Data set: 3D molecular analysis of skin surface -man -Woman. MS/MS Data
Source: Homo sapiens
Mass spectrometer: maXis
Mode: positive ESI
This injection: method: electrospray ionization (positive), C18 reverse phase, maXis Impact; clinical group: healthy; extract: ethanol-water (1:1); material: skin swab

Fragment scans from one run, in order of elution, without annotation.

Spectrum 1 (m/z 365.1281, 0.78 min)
146.059 8
149.914 16
174.053 15
220.821 11
231.113 10
270.896 11
272.967 8
325.027 7
343.881 11
363.292 11
365.133 100

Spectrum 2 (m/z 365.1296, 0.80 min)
133.089 11
175.973 7
185.053 10
205.098 7
220.070 6
223.090 10
256.913 9
263.100 13
267.991 10
271.948 5
275.931 9
277.895 6
280.996 13
283.152 7
304.076 6
304.118 5
307.871 9
318.199 7
321.199 7
323.164 7
337.924 8
342.130 6
344.907 9
349.205 5
356.691 12
361.981 9
363.216 9
365.135 100

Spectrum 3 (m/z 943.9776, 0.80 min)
181.111 50
220.925 100
222.786 16
233.069 77
453.948 64
488.415 93
513.931 73
545.648 36
562.571 30
638.350 45
744.369 14
755.625 48
764.767 50
830.850 66
934.849 86

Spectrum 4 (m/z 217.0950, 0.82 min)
101.061 45
144.079 100
170.914 51
179.014 56
192.025 45
197.008 35
199.002 36
214.010 33

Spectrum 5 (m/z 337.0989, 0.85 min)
106.978 13
128.027 24
217.888 7
244.992 15
262.107 23
267.125 17
269.888 19
294.005 15
326.914 14
335.232 15
337.104 100

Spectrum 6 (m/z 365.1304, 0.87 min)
75.996 81
120.085 85
156.892 85
159.013 77
205.090 63
219.035 67
234.087 50
238.106 50
243.095 75
255.231 63
255.291 65
284.034 73
285.232 100
290.891 15
303.333 75
305.239 96
334.853 65
351.996 40
361.223 48
362.098 54
363.216 62

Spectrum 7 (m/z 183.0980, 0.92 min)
97.966 23
112.953 27
113.961 27
141.956 59
142.962 11
145.929 24
151.037 19
164.935 20
183.101 100

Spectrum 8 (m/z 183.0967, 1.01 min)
90.881 100
99.888 71
104.962 74
109.100 84
112.955 76
116.054 98
131.973 78
137.077 74
138.957 82
141.957 65
142.965 98
143.952 94
146.933 67
149.098 90
150.978 24
160.016 37
160.906 82
161.905 49
165.086 94

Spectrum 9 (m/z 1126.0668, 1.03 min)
146.061 43
156.887 5
188.068 100
205.101 44
211.200 8
345.984 34
439.464 25
523.946 29
590.691 25
656.041 22
769.999 26
798.554 10
859.362 20
900.225 29
901.838 46
922.020 22
943.974 19
945.002 23
947.671 8
949.842 13
1030.028 19
1054.690 22

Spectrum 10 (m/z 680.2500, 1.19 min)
220.280 5
223.863 4
257.321 36
315.789 5
337.101 64
337.141 20
338.114 29
365.131 100
366.144 44
367.141 43
368.951 53
397.150 26
425.220 26
454.817 31
486.209 43
496.041 30
497.087 20
498.091 45
544.468 37
565.104 33
587.618 13
599.586 41
627.708 34
658.026 34
663.449 20

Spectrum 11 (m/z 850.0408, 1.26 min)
211.910 26
225.044 38
228.858 31
249.055 24
251.164 31
300.912 22
359.946 39
364.986 19
369.031 23
391.935 30
412.927 26
471.951 43
503.954 52
518.548 23
543.950 30
563.114 24
563.955 29
655.990 34
675.981 33
728.430 19
736.208 19
737.040 20
808.000 77
808.088 20
808.983 19
809.033 61
810.035 23
850.036 100

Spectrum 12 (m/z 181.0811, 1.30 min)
97.968 38
108.990 35
118.943 38
124.867 6
138.824 21
141.958 100
144.079 24
157.978 41
159.969 66

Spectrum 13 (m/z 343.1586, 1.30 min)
85.044 30
105.031 19
105.058 6
106.033 12
163.078 100
163.118 9
164.070 18
165.076 23
183.106 28
195.190 19
223.253 23
224.784 25
248.892 16
299.188 21
341.394 8

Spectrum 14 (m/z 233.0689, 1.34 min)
106.045 93
128.927 12
131.001 78
175.997 44
205.989 98
210.068 100
217.019 80
231.167 66

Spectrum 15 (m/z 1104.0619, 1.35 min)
183.098 100
184.095 44
187.027 17
245.981 45
368.218 26
487.971 17
533.370 21
607.739 50
609.779 6
609.846 20
702.657 19
719.178 12
744.435 31
880.468 32
881.661 28
897.827 29
901.893 60
943.999 41
1094.088 35

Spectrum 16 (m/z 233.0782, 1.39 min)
110.998 74
143.037 64
181.861 37
202.230 5
231.164 46
233.080 100

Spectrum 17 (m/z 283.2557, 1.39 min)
109.036 49
171.135 56
194.021 68
195.176 32
208.884 44
212.989 51
215.197 53
227.199 37
228.202 38
243.222 51
265.252 100
267.994 41
281.123 28
283.253 54

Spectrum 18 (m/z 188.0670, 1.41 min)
108.092 29
115.040 29
118.066 56
120.137 24
123.070 25
125.993 47
127.094 38
128.047 47
129.949 11
142.069 34
143.076 31
144.086 33
144.952 26
145.967 30
146.061 100
146.107 12
149.960 15
153.086 18
155.102 29
169.126 24
170.059 15
171.062 23
172.102 20
186.084 8
188.070 77

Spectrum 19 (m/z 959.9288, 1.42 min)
199.094 100
246.768 8
251.130 48
375.741 42
502.257 14
621.004 51
625.277 15
629.969 49
648.361 46
793.814 38
838.261 35
851.794 76
857.875 37
873.917 45
921.996 32
927.445 41
927.814 24
932.173 41
933.945 7
958.012 45

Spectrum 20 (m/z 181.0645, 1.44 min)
81.870 5
97.972 43
100.931 40
111.978 30
140.957 35
141.957 100
152.061 8
159.975 43
165.089 39

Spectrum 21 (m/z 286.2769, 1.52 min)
131.004 81
185.045 100
222.181 74
230.865 51
231.949 63
238.045 58
239.019 74
241.899 26
243.232 98
245.048 63
255.797 11
265.080 79
266.911 26
267.099 44

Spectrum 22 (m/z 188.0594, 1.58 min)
115.055 100
117.060 39
118.064 56
143.070 18
146.056 60
147.071 53
152.953 35
171.060 55
186.127 48

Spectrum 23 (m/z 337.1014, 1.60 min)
125.988 15
146.972 10
165.017 14
182.050 13
223.099 18
227.073 11
244.989 19
280.733 8
285.730 10
316.908 24
331.218 10
335.189 12
335.222 13
337.101 100

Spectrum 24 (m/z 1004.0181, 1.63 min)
233.078 34
265.134 35
430.858 45
548.041 29
655.313 22
765.786 5
769.442 20
808.881 25
848.858 42
859.036 43
862.645 44
873.088 26
887.414 27
930.345 24
940.572 41
943.996 100
944.079 46
944.960 48

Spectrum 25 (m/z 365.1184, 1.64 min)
201.152 68
206.105 88
221.019 40
232.789 64
243.079 58
243.101 70
265.099 78
267.743 60
279.071 30
280.842 60
281.129 64
299.301 82
304.235 14
305.055 62
306.151 100
308.954 76
310.145 66
313.209 72
315.185 96
324.163 60
324.188 48
325.163 72
329.698 100
349.123 54
349.153 64
349.186 16
357.100 40
359.784 40

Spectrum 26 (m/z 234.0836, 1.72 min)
119.869 35
132.961 71
138.913 100
146.049 79
163.006 23
197.058 25
216.056 92
230.073 92
234.081 62

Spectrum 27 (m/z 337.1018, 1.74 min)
119.021 11
149.867 7
185.192 1
197.005 9
213.062 4
234.984 7
243.101 15
277.212 9
279.015 9
279.121 9
280.966 9
298.087 8
314.193 8
337.104 100

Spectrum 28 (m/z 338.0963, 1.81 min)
224.122 88
244.992 73
245.048 74
257.257 84
273.088 76
279.124 73
280.133 76
294.179 80
295.191 78
303.295 80
311.190 57
312.132 82
320.286 100

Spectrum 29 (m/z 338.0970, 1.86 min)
99.982 41
151.972 72
211.122 47
223.086 66
254.865 66
276.838 94
301.147 55
319.293 50
322.756 55
327.036 100
334.049 45
335.962 36

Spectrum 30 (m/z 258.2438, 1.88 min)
74.909 85
99.980 81
127.079 60
163.141 75
173.154 66
189.992 85
200.093 72
200.794 51
215.024 74
215.208 60
219.206 55
219.938 92
221.188 89
223.128 64
234.938 81
256.205 96
258.240 100

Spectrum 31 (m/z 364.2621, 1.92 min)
84.085 69
149.025 69
233.084 71
233.859 69
238.035 100
243.095 80
245.076 76
245.815 57
251.013 65
300.018 86
301.147 61
304.260 47
308.856 96
313.198 67
321.156 59

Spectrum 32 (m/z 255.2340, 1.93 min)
111.082 86
117.090 100
119.963 54
127.144 48
144.138 86
149.906 55
153.120 54
183.911 68
185.918 84
199.125 25
216.940 50
235.286 77
237.928 66

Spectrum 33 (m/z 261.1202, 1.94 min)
132.104 100
149.057 79
215.050 100
226.992 81
243.045 100
244.154 60
244.232 87
248.933 87

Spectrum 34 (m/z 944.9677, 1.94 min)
351.242 60
357.849 17
360.006 49
365.138 85
378.056 64
499.304 55
568.140 81
580.825 53
587.782 83
592.729 91
688.300 100
735.856 64
759.453 55
768.040 49
805.831 38
829.347 72
848.022 55
938.936 49
942.085 64

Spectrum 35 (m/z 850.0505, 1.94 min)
230.919 35
299.928 39
301.102 33
308.772 5
311.183 17
317.947 27
317.982 24
355.962 11
432.934 35
434.787 26
437.201 19
445.951 31
451.973 34
471.954 29
543.964 28
584.255 26
584.496 44
675.958 37
731.301 37
734.879 38
761.869 32
807.992 100
809.021 34
810.477 25
843.970 34
846.446 20

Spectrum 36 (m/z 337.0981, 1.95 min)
96.039 26
157.978 9
241.951 20
246.005 6
290.897 12
293.214 18
295.177 16
298.156 12
311.197 26
331.210 22
337.102 100

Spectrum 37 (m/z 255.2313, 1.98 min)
93.072 28
108.090 60
126.093 79
151.147 60
152.941 31
153.128 84
160.145 74
167.146 57
172.102 53
191.182 69
195.096 76
195.210 59
196.148 100
196.170 76
200.932 84
219.212 60
221.277 50
224.200 69
229.961 88
236.934 71
237.149 71
237.224 95
238.220 66

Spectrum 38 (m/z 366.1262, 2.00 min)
106.863 12
133.982 76
153.000 57
173.046 71
184.931 10
229.078 82
236.056 63
245.063 67
251.130 61
263.074 100
287.280 47
290.175 75
305.240 61
324.127 73
325.056 61
326.205 63
349.045 73
356.191 90

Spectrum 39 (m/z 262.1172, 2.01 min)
116.913 70
132.102 100
143.156 79
162.092 53
168.210 30
169.890 38
184.942 77
213.006 68
216.117 79
245.088 68

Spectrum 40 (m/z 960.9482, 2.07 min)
270.889 63
283.139 40
430.890 60
498.784 60
573.891 52
657.193 50
693.873 42
702.867 61
746.373 53
765.752 58
799.139 44
885.067 26
923.908 52
933.029 48
943.992 42
958.061 100
959.003 56

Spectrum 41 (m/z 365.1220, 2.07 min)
156.075 100
210.227 70
229.023 58
233.099 62
251.044 87
303.972 68
304.937 68
348.157 43
352.848 43

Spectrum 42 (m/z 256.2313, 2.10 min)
115.038 69
143.105 75
167.149 100
178.179 80
185.986 71
187.095 65
187.168 86
216.167 29
218.167 16
218.917 57
220.212 69
237.221 94
237.869 35
241.150 35
247.735 65
253.957 73

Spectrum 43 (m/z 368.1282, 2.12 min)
170.999 20
256.068 15
282.125 27
293.937 20
320.026 25
322.656 29
323.113 18
338.073 24
339.946 10
365.135 78
366.138 100

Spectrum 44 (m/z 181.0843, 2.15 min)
96.973 11
97.968 25
141.958 100
142.877 7
143.995 20
144.076 14
147.985 4
159.968 16
163.151 14
167.790 4
181.082 14

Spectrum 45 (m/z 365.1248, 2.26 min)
205.081 84
217.069 100
224.271 65
243.095 69
264.827 47
267.252 22
269.763 84
270.188 86
319.172 65
359.799 59
361.901 24

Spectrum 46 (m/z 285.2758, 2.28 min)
99.108 51
101.093 43
130.999 53
135.115 35
141.096 38
168.991 36
177.160 35
184.826 34
201.116 31
204.865 34
207.170 37
239.940 35
244.992 88
247.021 13
247.246 28
258.078 51
267.171 32
283.159 46
283.273 14
285.277 100

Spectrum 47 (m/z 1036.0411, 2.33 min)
119.023 42
255.756 6
265.144 29
321.243 5
357.432 34
422.241 28
452.545 41
572.547 39
573.519 50
680.802 22
763.276 38
795.076 26
812.921 28
818.771 28
843.953 23
848.672 28
920.819 32
923.001 30
926.087 19
943.996 100
945.026 11
949.118 15
955.174 29
956.374 13
958.831 22
985.122 38
1025.688 53
1032.488 23

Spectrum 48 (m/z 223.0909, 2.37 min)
112.953 80
143.017 26
143.172 28
181.038 70
221.070 100

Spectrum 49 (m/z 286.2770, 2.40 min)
96.854 87
103.050 83
107.073 89
183.168 57
226.096 24
227.124 74
257.152 83
259.971 85
262.010 94
266.147 63
268.960 100
269.126 72
270.087 24
271.194 26

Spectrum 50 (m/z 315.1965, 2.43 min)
92.015 25
105.032 55
149.062 100
150.060 27
158.930 32
180.867 31
185.089 33
191.901 22
267.063 33
287.904 23
299.185 28

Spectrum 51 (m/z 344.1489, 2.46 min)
105.036 57
106.039 24
110.933 38
117.129 34
123.968 27
130.962 33
153.054 32
163.075 100
164.080 47
179.001 24
185.083 32
197.133 38
211.067 27
214.126 38
223.089 36
227.079 47
227.127 26
250.956 20
276.096 34
279.314 22
285.283 26
288.195 37
289.846 40
296.886 28
302.000 19
303.025 38
309.970 13
313.008 42
